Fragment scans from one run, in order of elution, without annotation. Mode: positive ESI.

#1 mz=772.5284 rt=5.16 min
79.0564 5
81.0728 6
86.0997 21
91.0569 6
93.0721 5
95.0874 2
105.0733 3
107.0895 3
119.0878 2
125.0026 17
184.0757 100
185.0791 7
385.2752 9
388.2626 4
769.5588 2
772.5300 3

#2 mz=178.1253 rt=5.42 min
91.0577 100
119.0471 8
150.1051 11
161.0611 7
178.1237 30

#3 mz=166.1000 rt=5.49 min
83.0648 8
84.0485 12
95.0520 6
107.0630 28
124.0896 100
131.1238 5
133.9780 12

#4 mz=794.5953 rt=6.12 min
81.0729 2
86.0999 22
91.0555 2
125.0023 17
184.0757 100
185.0780 6
651.5396 3
652.5443 2
653.5482 3

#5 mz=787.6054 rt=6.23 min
86.0995 23
125.0024 18
184.0757 100
185.0794 6

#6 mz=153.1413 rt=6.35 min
95.0628 7
96.0858 7
107.0605 6
112.0878 13
118.9090 3
125.1115 12
151.1700 9
153.1422 100

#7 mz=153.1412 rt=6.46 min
95.0653 11
96.0833 9
125.1137 13
153.1417 100

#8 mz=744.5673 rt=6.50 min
86.0994 23
93.0723 2
95.0882 4
104.1101 2
125.0018 16
143.0146 2
184.0752 100
185.0798 6
186.0783 2
603.5307 6

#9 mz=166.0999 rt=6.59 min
83.0631 39
84.0388 4
107.0666 13
124.0888 100
125.0868 15
148.0913 7
166.1007 20

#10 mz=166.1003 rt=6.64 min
83.0627 5
84.0487 9
107.0636 21
109.0594 10
109.0757 3
110.0719 4
124.0896 100
125.0893 4
163.1276 4

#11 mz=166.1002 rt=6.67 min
83.0638 16
84.0478 28
95.0536 3
103.0546 3
105.0470 4
124.0895 100
125.0911 8
148.0911 8
166.0967 4

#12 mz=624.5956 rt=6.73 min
81.0733 4
82.0679 27
83.0888 13
86.0629 4
87.0565 2
93.0731 12
94.0793 4
95.0893 12
96.0838 11
97.1025 3
110.1030 5
111.1161 5
121.1010 3
196.2063 5
208.2095 3
208.2568 3
219.2117 2
224.2385 6
225.2437 3
236.2044 2
236.2416 46
237.2514 5
238.2534 10
239.2148 3
250.2568 100
251.2597 18
252.2532 3
254.2551 4
255.2881 4
264.2695 4
268.2664 11
268.3065 4
269.2742 4
282.2852 3
490.5388 2
558.5590 5

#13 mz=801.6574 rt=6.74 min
81.0732 4
82.0677 5
86.0992 23
93.0713 2
125.0029 16
184.0757 100
185.0800 7
252.2705 8
264.2706 57
265.2733 11
282.2811 3
283.2844 2
602.5865 3

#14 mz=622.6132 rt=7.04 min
79.0578 8
81.0723 3
82.0685 60
83.0723 3
83.0886 15
91.0576 6
93.0733 5
95.0513 5
95.0737 7
95.0896 5
96.0841 21
97.1017 9
108.0878 6
109.0929 7
110.0995 4
121.1038 10
123.1254 4
133.0989 4
167.1530 3
177.1370 4
185.0774 3
206.9477 4
224.2401 8
234.2258 5
236.2385 100
237.2443 14
238.1750 3
250.2561 40
251.2555 5
252.2740 3
254.2523 19
264.2726 27
265.2796 6
268.2627 5
282.2791 8
283.2834 3

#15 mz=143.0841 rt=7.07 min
94.9457 5
98.9556 3
100.0967 5
121.9691 100
131.9665 17

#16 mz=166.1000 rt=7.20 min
83.0635 16
84.0480 16
107.0630 5
124.0895 100
125.0771 4
148.0903 2
166.0993 10

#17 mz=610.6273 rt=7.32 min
81.0722 2
82.0686 4
95.0898 3
96.0842 2
236.2399 4
250.2550 14
251.2610 3
264.2740 3
268.2658 2
281.2953 13
282.2826 90
283.2853 20
299.3075 9
300.3092 3
309.3264 12
310.3121 100
311.3165 21
312.3190 3
327.3373 12
565.5692 10
566.5754 6

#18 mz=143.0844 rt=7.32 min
80.9445 4
92.9528 5
97.0313 5
98.9521 5
101.0658 5
107.0777 5
121.9684 100
122.9648 3
123.9726 12
131.9635 11

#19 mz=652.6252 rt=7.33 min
79.0573 10
81.0606 3
81.0739 13
82.0679 34
83.0697 2
83.0888 5
85.1027 2
93.0729 7
95.0874 8
96.0837 7
107.0873 4
109.1036 5
110.0967 2
135.1194 2
149.1359 2
224.2389 4
236.2398 41
237.2447 8
238.2530 14
239.2604 3
250.2550 100
251.2571 20
254.2506 8
264.2682 8
268.2679 16
269.2669 5
282.2801 2
282.3170 2
586.5988 4
634.6118 10
635.6147 3

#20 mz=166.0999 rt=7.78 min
83.0640 15
107.0623 5
124.0893 100
125.0749 3
125.0893 6
147.0798 2
166.0985 14

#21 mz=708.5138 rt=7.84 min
80.0220 4
81.0741 5
82.0721 4
119.0890 4
125.0045 4
147.1188 26
233.0388 4
251.0479 17
260.1970 4
264.2722 16
265.2725 7
307.1090 15
327.0774 63
328.0861 18
345.1008 4
383.1426 81
384.1454 9
439.2074 58
440.2115 22
492.5642 4
495.2704 100
495.3722 3
496.2730 34
497.2798 8
510.5661 8
551.3325 50
552.3304 17
553.3439 5
607.3957 37
608.4001 12
609.3860 4
663.4528 26
664.4544 19
692.6703 5
693.6932 4
708.5157 11

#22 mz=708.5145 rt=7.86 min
82.0683 2
91.0575 9
105.0736 2
147.1196 20
148.1254 2
184.0775 4
251.0485 40
252.0506 4
264.2710 6
282.2877 3
307.1072 9
325.1187 2
327.0801 92
328.0852 12
329.0815 2
363.1755 5
364.1880 3
383.1422 80
384.1447 22
439.2035 98
440.2074 30
441.2147 3
495.2683 100
496.2716 34
497.2682 6
511.5612 2
551.3302 53
552.3323 11
553.3420 2
607.3928 51
608.3967 16
609.3918 2
663.4528 28
664.4585 18
665.4651 4
708.5098 8

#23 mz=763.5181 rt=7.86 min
81.0729 2
83.0865 3
86.0995 29
87.0463 2
101.0739 100
102.0764 8
125.0023 22
184.0766 94
185.0775 9
760.5865 4

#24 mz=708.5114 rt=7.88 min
91.0561 5
147.1195 13
251.0488 29
252.0513 3
307.1111 7
327.0797 78
328.0828 15
329.0864 4
363.1699 2
383.1432 65
384.1471 14
439.2045 85
440.2087 19
441.2104 4
495.2676 100
496.2705 33
497.2745 3
510.5659 4
551.3293 55
552.3318 13
553.3307 3
607.3923 51
608.3939 15
609.3979 4
663.4530 31
664.4589 11
665.4559 2
708.5135 13

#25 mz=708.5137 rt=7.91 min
91.0573 6
105.0729 2
147.1196 12
148.1219 2
251.0493 27
252.0558 4
307.1116 11
327.0799 78
328.0821 13
329.0839 3
363.1759 5
383.1429 74
384.1451 18
385.1508 3
439.2045 87
440.2079 21
441.2150 3
495.2681 100
496.2703 28
497.2755 5
551.3304 47
552.3323 15
553.3342 2
607.3927 43
608.3978 17
609.3986 4
663.4555 23
664.4597 12
708.5095 5

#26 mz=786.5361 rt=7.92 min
83.0635 3
86.0993 14
87.1020 2
123.0587 4
123.0937 5
124.0899 87
125.0021 13
125.0858 11
184.0760 100
185.0788 6
327.0796 2
383.1416 4
439.2059 6
495.2681 5
496.2696 3
551.3277 3
605.5560 3
607.3939 2

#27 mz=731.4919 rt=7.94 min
79.0584 13
80.0626 4
81.0730 9
83.0889 10
86.1007 12
93.0715 8
95.0876 9
97.0640 5
107.0901 5
125.0019 10
126.0973 4
155.0171 5
175.1535 4
184.0763 59
186.0806 5
236.2347 5
251.0580 6
294.3129 5
308.2975 4
327.0834 14
339.2880 47
340.2896 11
383.1410 8
391.3021 5
439.2015 11
495.2678 21
551.3231 10
552.3372 5
607.3877 6
685.4402 4
686.4443 99
687.3677 5
687.4415 100
688.4471 15
689.4512 6
731.4923 8

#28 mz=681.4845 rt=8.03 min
79.0588 6
81.0738 7
82.0684 24
83.0887 5
91.0571 5
95.0876 4
96.0852 4
105.0735 4
147.1195 15
236.2391 4
238.2534 10
239.2601 3
250.2556 100
251.0480 35
251.2554 18
264.2731 6
268.2659 17
269.2709 4
307.1148 4
327.0801 74
328.0806 17
383.1436 85
384.1430 17
439.2054 76
440.2102 19
495.2674 66
496.2715 24
497.2727 5
551.3310 45
552.3352 16
607.3934 38
608.3973 16
614.6420 3
662.6470 9
663.4542 24
664.4599 13

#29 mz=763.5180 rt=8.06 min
83.0901 3
86.1000 17
91.0584 3
95.0905 3
101.0741 59
102.0745 4
104.1065 3
105.1100 2
125.0027 21
184.0762 100
185.0802 6
186.0822 3
229.0124 2
264.2779 4

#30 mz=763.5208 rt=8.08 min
81.0743 2
86.0996 37
97.0803 5
101.0740 49
125.0026 19
153.1358 2
184.0755 100
185.0807 4
236.2415 8
282.2796 3
339.2939 3

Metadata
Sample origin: Mus musculus
Mass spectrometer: maXis
Study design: Mice were infected with Leishmania major in the footpad, and infected and uninfected footpad tissue was collected to profile host metabolite changes in cutaneous leishmaniasis. Tissue was extracted with aqueous and organic solvents and analysed by untargeted LC-MS/MS.
Material: ear tissue
Data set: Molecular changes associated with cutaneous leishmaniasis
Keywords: Leishmania major, cutaneous leishmaniasis, footpads, cell culture, parasite
